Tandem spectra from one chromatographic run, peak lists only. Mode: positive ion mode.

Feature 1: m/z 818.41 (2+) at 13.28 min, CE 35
[472.24,10]
[642.29,5]
[665.98,15]
[680.03,55]
[687.73,7]
[688.46,4]
[698.86,4]
[722.60,12]
[727.89,7]
[736.47,75]
[744.27,10]
[778.00,57]
[786.63,100]
[801.05,17]
[994.38,8]
[995.57,5]
[1065.51,16]
[1136.52,5]
[1164.46,46]
[1165.56,18]
[1221.46,11]
[1222.54,9]
[1358.60,7]

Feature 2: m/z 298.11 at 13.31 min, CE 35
[166.07,100]

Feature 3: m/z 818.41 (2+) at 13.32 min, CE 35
[472.21,6]
[571.32,5]
[665.82,11]
[666.46,6]
[680.01,57]
[687.89,6]
[722.53,11]
[736.40,48]
[737.03,14]
[744.26,11]
[744.98,7]
[777.79,36]
[778.49,19]
[786.57,100]
[800.58,13]
[801.43,10]
[808.47,6]
[994.45,9]
[1065.41,17]
[1066.49,7]
[1164.53,40]
[1165.66,18]
[1221.43,17]
[1222.67,8]
[1358.55,12]
[1359.63,5]

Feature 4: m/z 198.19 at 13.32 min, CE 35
[67.16,21]
[69.10,43]
[71.20,14]
[72.02,17]
[79.10,15]
[81.06,51]
[83.09,88]
[85.11,13]
[86.17,15]
[93.11,42]
[95.17,44]
[96.26,6]
[97.09,100]
[100.22,29]
[107.14,53]
[109.20,12]
[111.12,31]
[114.24,34]
[121.16,47]
[124.35,6]
[125.10,13]
[128.27,27]
[135.01,11]
[139.31,12]
[142.19,11]
[156.10,10]
[163.19,17]
[180.11,28]

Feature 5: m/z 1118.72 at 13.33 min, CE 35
[488.76,100]
[564.99,36]

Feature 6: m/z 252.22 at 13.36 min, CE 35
[207.15,100]
[211.05,5]
[234.10,8]
[235.02,14]

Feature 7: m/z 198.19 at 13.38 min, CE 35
[67.16,14]
[69.19,64]
[72.23,20]
[79.22,26]
[81.13,54]
[82.54,17]
[83.15,87]
[85.16,16]
[86.12,23]
[93.10,58]
[95.18,51]
[97.16,100]
[100.12,34]
[105.07,8]
[107.11,60]
[109.21,18]
[111.15,37]
[114.19,37]
[121.24,65]
[124.15,6]
[125.19,26]
[128.21,48]
[138.10,6]
[142.19,6]
[156.21,19]
[163.13,16]
[180.18,30]
[181.13,6]

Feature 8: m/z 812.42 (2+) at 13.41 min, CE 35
[666.22,6]
[667.14,9]
[680.55,32]
[681.37,34]
[723.07,6]
[723.94,11]
[736.79,26]
[737.72,100]
[738.45,15]
[789.50,24]
[794.37,7]
[795.15,7]
[803.11,5]
[1066.53,5]
[1165.48,10]
[1166.49,10]
[1167.48,12]
[1222.60,5]
[1223.55,5]
[1224.55,6]

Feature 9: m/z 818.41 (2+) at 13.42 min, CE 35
[472.20,13]
[571.24,12]
[642.33,9]
[666.12,33]
[680.06,90]
[687.79,16]
[722.60,19]
[736.25,66]
[736.86,37]
[744.57,26]
[777.85,71]
[778.54,20]
[786.32,100]
[786.96,69]
[801.18,18]
[801.94,6]
[808.38,10]
[994.39,16]
[995.40,9]
[1065.41,26]
[1066.42,9]
[1136.48,7]
[1164.48,66]
[1165.62,25]
[1221.48,21]
[1222.54,15]
[1358.58,10]
[1359.65,10]

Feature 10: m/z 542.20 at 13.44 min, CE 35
[234.11,24]
[251.13,62]
[305.28,4]
[380.18,100]
[413.19,26]
[491.89,13]
[510.25,7]

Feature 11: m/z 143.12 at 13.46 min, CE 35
[71.17,9]
[82.99,5]
[97.18,11]
[102.11,66]
[107.13,4]
[115.17,6]
[120.06,6]
[122.53,20]
[125.10,100]

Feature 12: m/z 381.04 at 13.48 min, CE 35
[312.15,42]
[313.01,100]

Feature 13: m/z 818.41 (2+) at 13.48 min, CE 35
[472.30,9]
[571.29,5]
[666.04,14]
[680.08,53]
[687.73,4]
[722.66,9]
[727.59,4]
[736.49,74]
[744.36,9]
[744.99,6]
[764.06,5]
[777.97,45]
[786.58,100]
[795.79,4]
[800.72,9]
[801.50,11]
[808.39,4]
[994.38,9]
[1065.38,18]
[1066.53,8]
[1136.53,4]
[1164.52,40]
[1165.48,16]
[1221.48,12]
[1222.72,9]
[1358.70,6]
[1359.65,6]

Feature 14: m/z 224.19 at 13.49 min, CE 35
[121.25,5]
[137.24,8]
[140.31,6]
[150.03,6]
[154.55,6]
[157.07,7]
[159.04,4]
[165.03,5]
[167.98,7]
[178.00,18]
[179.07,5]
[179.87,9]
[181.30,5]
[182.27,7]
[183.05,85]
[188.26,5]
[189.04,12]
[194.48,4]
[196.20,8]
[197.02,28]
[200.88,7]
[206.13,37]
[207.11,100]
[215.14,9]

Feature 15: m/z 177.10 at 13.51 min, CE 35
[160.11,100]

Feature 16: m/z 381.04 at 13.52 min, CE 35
[311.99,29]
[312.97,100]

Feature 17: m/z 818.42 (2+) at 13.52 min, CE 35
[455.20,5]
[472.22,12]
[571.13,5]
[665.76,7]
[666.38,7]
[679.84,43]
[680.45,17]
[687.62,5]
[722.68,14]
[727.76,10]
[736.51,84]
[744.22,17]
[777.98,56]
[786.59,100]
[801.07,18]
[801.87,5]
[808.43,4]
[994.55,10]
[995.50,7]
[1064.93,4]
[1065.54,9]
[1066.49,7]
[1164.52,47]
[1165.55,20]
[1221.45,11]
[1222.44,9]
[1358.50,8]

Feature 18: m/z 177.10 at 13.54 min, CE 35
[160.09,100]

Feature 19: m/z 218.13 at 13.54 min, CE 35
[72.20,7]
[73.25,28]
[118.26,10]
[119.16,17]
[121.05,7]
[136.04,5]
[146.34,11]
[152.14,5]
[156.11,19]
[158.26,8]
[161.95,6]
[168.14,7]
[172.03,43]
[172.68,14]
[174.08,12]
[175.17,14]
[175.96,27]
[176.96,57]
[183.42,5]
[187.15,10]
[187.94,8]
[190.11,25]
[191.19,12]
[195.11,25]
[200.18,100]
[201.06,7]
[205.93,7]
[211.82,9]

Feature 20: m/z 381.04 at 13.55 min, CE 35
[312.02,31]
[312.99,100]

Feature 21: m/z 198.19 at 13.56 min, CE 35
[67.19,14]
[69.08,42]
[71.23,12]
[72.14,14]
[79.15,27]
[81.17,51]
[83.13,100]
[86.21,19]
[91.07,7]
[93.20,33]
[95.17,48]
[97.14,85]
[100.13,40]
[107.18,49]
[109.17,12]
[110.13,6]
[111.05,31]
[114.20,25]
[121.18,51]
[125.13,17]
[128.23,26]
[135.16,16]
[139.11,16]
[156.28,12]
[163.17,11]
[180.23,24]
[181.22,6]

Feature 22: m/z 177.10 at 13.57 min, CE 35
[160.08,100]

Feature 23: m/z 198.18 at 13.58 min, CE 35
[69.16,38]
[72.22,12]
[79.14,20]
[81.16,37]
[83.14,82]
[86.18,17]
[93.17,38]
[95.21,41]
[97.23,100]
[100.05,29]
[107.11,57]
[109.18,12]
[111.17,29]
[114.19,16]
[121.23,44]
[125.18,19]
[128.24,16]
[135.18,10]
[139.10,6]
[142.12,10]
[163.21,8]
[180.24,28]
[181.17,7]

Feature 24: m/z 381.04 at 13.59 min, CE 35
[312.00,29]
[312.95,100]

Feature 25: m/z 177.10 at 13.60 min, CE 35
[160.09,100]

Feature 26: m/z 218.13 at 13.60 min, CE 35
[136.08,4]
[158.15,9]
[165.63,11]
[172.23,12]
[173.97,10]
[176.97,100]
[179.22,19]
[180.19,6]
[186.63,7]
[187.90,18]
[188.53,19]
[190.15,26]
[195.07,12]
[196.83,15]
[198.16,11]
[200.03,34]
[201.15,16]
[201.82,16]
[209.39,69]
[216.19,6]
[218.03,5]

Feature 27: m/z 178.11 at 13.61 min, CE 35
[160.33,7]
[161.14,100]

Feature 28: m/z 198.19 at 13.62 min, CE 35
[67.16,28]
[69.18,56]
[71.24,16]
[72.15,20]
[79.19,24]
[81.10,56]
[83.17,99]
[86.17,28]
[93.15,51]
[95.15,62]
[97.13,100]
[100.19,49]
[105.08,5]
[107.20,68]
[109.24,15]
[110.06,9]
[111.21,42]
[114.14,45]
[121.19,75]
[125.22,16]
[128.15,29]
[135.19,19]
[139.17,12]
[142.13,10]
[154.13,4]
[156.16,13]
[180.11,35]
[181.21,7]

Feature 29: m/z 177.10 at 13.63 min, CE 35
[160.09,100]

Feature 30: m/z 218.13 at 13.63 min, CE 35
[119.11,5]
[122.51,5]
[126.16,10]
[136.18,6]
[147.16,7]
[156.29,8]
[158.15,4]
[160.17,14]
[161.31,9]
[162.05,11]
[172.16,41]
[172.96,12]
[174.14,21]
[176.98,53]
[178.56,5]
[179.46,6]
[186.36,13]
[188.23,100]
[189.37,7]
[190.15,23]
[191.14,12]
[193.50,7]
[194.90,37]
[196.97,21]
[200.20,82]
[203.06,10]
[209.08,25]
[218.27,5]

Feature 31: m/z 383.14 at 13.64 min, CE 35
[160.14,90]
[177.19,96]
[313.93,42]
[314.92,100]
[364.84,4]

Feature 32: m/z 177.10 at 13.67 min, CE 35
[160.10,100]

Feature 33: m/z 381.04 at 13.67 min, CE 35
[252.19,6]
[311.97,32]
[312.98,100]

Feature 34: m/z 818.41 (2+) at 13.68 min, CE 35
[308.26,4]
[472.19,6]
[665.98,19]
[679.97,48]
[688.15,6]
[722.27,9]
[727.64,5]
[736.26,39]
[736.87,29]
[743.89,5]
[744.54,21]
[777.74,46]
[778.42,15]
[786.52,100]
[801.19,11]
[801.97,4]
[808.38,5]
[994.40,9]
[1065.46,19]
[1066.45,6]
[1164.55,42]
[1165.60,18]
[1180.52,5]
[1221.66,10]
[1358.55,11]

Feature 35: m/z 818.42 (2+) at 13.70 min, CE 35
[472.21,8]
[571.31,4]
[642.42,5]
[666.02,15]
[680.01,50]
[687.78,6]
[722.55,14]
[727.50,7]
[736.31,49]
[736.99,17]
[744.28,7]
[764.44,6]
[777.82,44]
[778.46,14]
[786.59,100]
[800.73,11]
[801.50,11]
[808.24,6]
[994.48,9]
[1065.46,20]
[1066.41,7]
[1136.43,5]
[1164.54,44]
[1165.65,14]
[1221.50,10]
[1222.61,7]
[1358.53,9]
[1359.68,4]

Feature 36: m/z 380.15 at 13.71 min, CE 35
[234.17,14]
[251.07,25]
[311.96,100]

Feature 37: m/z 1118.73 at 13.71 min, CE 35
[892.54,100]
[1060.48,94]

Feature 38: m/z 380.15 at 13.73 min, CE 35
[234.10,22]
[251.10,42]
[311.94,100]

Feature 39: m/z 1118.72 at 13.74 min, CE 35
[485.37,63]
[877.14,42]
[1042.77,100]

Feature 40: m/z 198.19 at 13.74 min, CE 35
[67.19,20]
[69.12,47]
[72.11,23]
[79.16,16]
[81.18,47]
[83.11,89]
[85.11,15]
[86.10,24]
[93.13,46]
[95.17,61]
[96.21,12]
[97.19,100]
[100.07,42]
[107.17,55]
[109.07,12]
[111.22,44]
[114.21,30]
[121.20,51]
[123.19,10]
[125.18,36]
[128.19,22]
[135.23,14]
[139.15,8]
[142.12,8]
[152.20,5]
[156.10,15]
[163.18,12]
[180.16,32]

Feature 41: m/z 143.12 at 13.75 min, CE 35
[71.18,9]
[97.12,9]
[101.09,19]
[102.11,69]
[115.10,4]
[120.03,5]
[122.57,20]
[125.14,100]
[134.27,9]

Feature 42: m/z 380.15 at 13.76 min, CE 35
[234.05,18]
[251.09,31]
[311.94,100]

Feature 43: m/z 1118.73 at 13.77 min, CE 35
[777.50,54]
[792.34,77]
[987.75,78]
[989.78,100]

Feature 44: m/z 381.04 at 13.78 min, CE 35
[234.13,7]
[235.20,9]
[251.18,10]
[252.18,21]
[311.99,29]
[312.99,100]

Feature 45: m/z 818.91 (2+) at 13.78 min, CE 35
[472.18,9]
[571.33,5]
[666.00,11]
[680.07,53]
[680.95,9]
[688.19,8]
[722.57,14]
[727.64,6]
[736.54,72]
[737.46,9]
[744.52,19]
[777.94,44]
[778.85,6]
[786.61,100]
[787.48,14]
[801.05,28]
[801.98,5]
[808.37,5]
[809.62,5]
[994.39,6]
[1065.41,17]
[1066.42,8]
[1164.45,35]
[1165.51,22]
[1166.44,6]
[1221.48,13]
[1222.57,5]
[1358.59,5]

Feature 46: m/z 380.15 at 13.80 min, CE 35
[234.09,4]
[251.15,8]
[311.92,100]

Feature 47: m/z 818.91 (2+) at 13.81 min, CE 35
[472.22,9]
[571.25,8]
[666.02,24]
[680.06,73]
[681.15,7]
[688.06,14]
[722.55,16]
[736.54,100]
[737.50,17]
[744.57,18]
[777.88,47]
[778.65,30]
[786.38,86]
[787.13,76]
[800.82,11]
[801.57,19]
[808.38,6]
[809.58,9]
[994.35,16]
[995.49,7]
[1065.39,27]
[1066.54,11]
[1164.45,60]
[1165.50,23]
[1166.62,7]
[1221.55,20]
[1222.65,15]
[1358.62,7]

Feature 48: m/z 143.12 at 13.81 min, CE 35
[71.23,9]
[97.07,14]
[101.37,12]
[102.08,78]
[107.11,6]
[115.08,7]
[120.02,5]
[122.65,23]
[125.05,100]
[131.52,8]
[134.08,9]

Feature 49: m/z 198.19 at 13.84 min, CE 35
[67.14,17]
[69.11,48]
[72.17,16]
[79.14,25]
[81.09,48]
[83.17,98]
[85.24,15]
[86.14,19]
[93.14,48]
[95.04,57]
[96.44,12]
[97.18,100]
[98.95,6]
[100.07,40]
[107.17,55]
[109.14,17]
[111.09,43]
[114.17,35]
[121.12,79]
[125.22,15]
[128.19,23]
[135.17,18]
[138.07,7]
[142.07,7]
[156.32,15]
[163.20,12]
[180.26,15]
[181.21,10]

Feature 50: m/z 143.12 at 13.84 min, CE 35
[71.12,10]
[83.17,5]
[97.13,14]
[101.32,5]
[102.02,73]
[107.14,6]
[115.16,5]
[122.52,28]
[125.01,100]
[134.15,12]

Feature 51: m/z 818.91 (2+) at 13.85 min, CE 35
[455.29,4]
[472.15,7]
[571.11,4]
[642.36,4]
[666.08,17]
[680.00,44]
[680.89,5]
[722.63,13]
[727.57,5]
[736.53,62]
[737.42,6]
[744.29,7]
[745.09,5]
[777.79,26]
[778.52,28]
[786.62,100]
[787.46,19]
[800.68,11]
[801.62,13]
[994.40,10]
[995.45,5]
[1065.51,12]
[1066.54,7]
[1164.50,34]
[1165.53,19]
[1166.64,4]
[1221.49,14]
[1222.44,7]

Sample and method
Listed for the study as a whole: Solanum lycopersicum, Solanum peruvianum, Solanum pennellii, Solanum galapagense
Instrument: LTQ-FT (Thermo Fisher Scientific)
Sample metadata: organism: Solanum lycopersicum; cultivar: Furikoma; tissue: fruit
Title: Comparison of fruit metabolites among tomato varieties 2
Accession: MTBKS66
